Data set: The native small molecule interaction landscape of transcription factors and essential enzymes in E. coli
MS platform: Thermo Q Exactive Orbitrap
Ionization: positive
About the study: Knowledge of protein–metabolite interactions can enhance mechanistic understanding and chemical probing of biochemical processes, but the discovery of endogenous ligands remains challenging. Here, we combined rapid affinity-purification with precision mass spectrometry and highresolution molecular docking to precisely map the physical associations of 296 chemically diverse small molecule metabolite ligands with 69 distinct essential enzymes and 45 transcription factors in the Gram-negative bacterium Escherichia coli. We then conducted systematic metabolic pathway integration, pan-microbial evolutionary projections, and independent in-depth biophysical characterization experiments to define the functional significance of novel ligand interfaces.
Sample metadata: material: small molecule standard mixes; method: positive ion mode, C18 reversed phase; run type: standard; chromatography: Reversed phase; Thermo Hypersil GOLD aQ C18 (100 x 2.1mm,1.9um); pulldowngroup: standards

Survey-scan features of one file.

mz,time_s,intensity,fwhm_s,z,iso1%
175.148,259,2.0e4,61,-,-
295.117,259,1.9e4,8,-,-
235.097,260,2.2e5,6,-,-
304.137,260,5.5e4,4,-,-
351.301,260,5.1e4,7,-,-
353.195,260,3.3e4,41,-,-
177.993,260,3.0e4,112,-,-
295.929,260,2.2e4,24,-,-
309.149,260,2.1e4,9,-,-
315.157,261,2.3e5,7,1,17
219.175,261,1.7e5,7,1,17
220.146,261,3.9e4,6,-,-
252.173,261,3.4e4,7,-,-
393.101,261,3.3e4,4,-,-
345.169,261,2.4e4,11,-,-
329.175,261,2.0e4,20,-,-
173.100,261,2.0e4,10,-,-
278.248,261,1.8e4,10,-,-
375.200,262,2.2e5,4,1,24
284.213,262,1.1e5,4,-,-
241.056,262,8.2e4,4,-,-
287.237,262,5.5e4,6,-,-
251.164,262,5.4e4,37,-,-
281.211,262,3.4e4,123,-,-
369.348,262,3.4e4,6,-,-
339.216,262,2.4e4,30,-,-
606.349,262,1.8e4,4,-,-
165.128,263,2.2e5,6,-,-
258.186,263,1.2e5,4,-,-
271.133,263,8.7e4,6,-,-
228.196,263,4.3e4,8,-,-
590.355,263,3.0e4,6,-,-
345.117,263,3.0e4,7,-,-
297.206,263,2.5e4,46,-,-
193.195,263,1.9e4,7,-,-
192.979,263,1.7e4,14,-,-
347.184,264,2.0e5,7,-,-
307.202,264,1.1e5,4,-,-
269.139,264,8.8e4,7,-,-
331.131,264,5.9e4,4,-,-
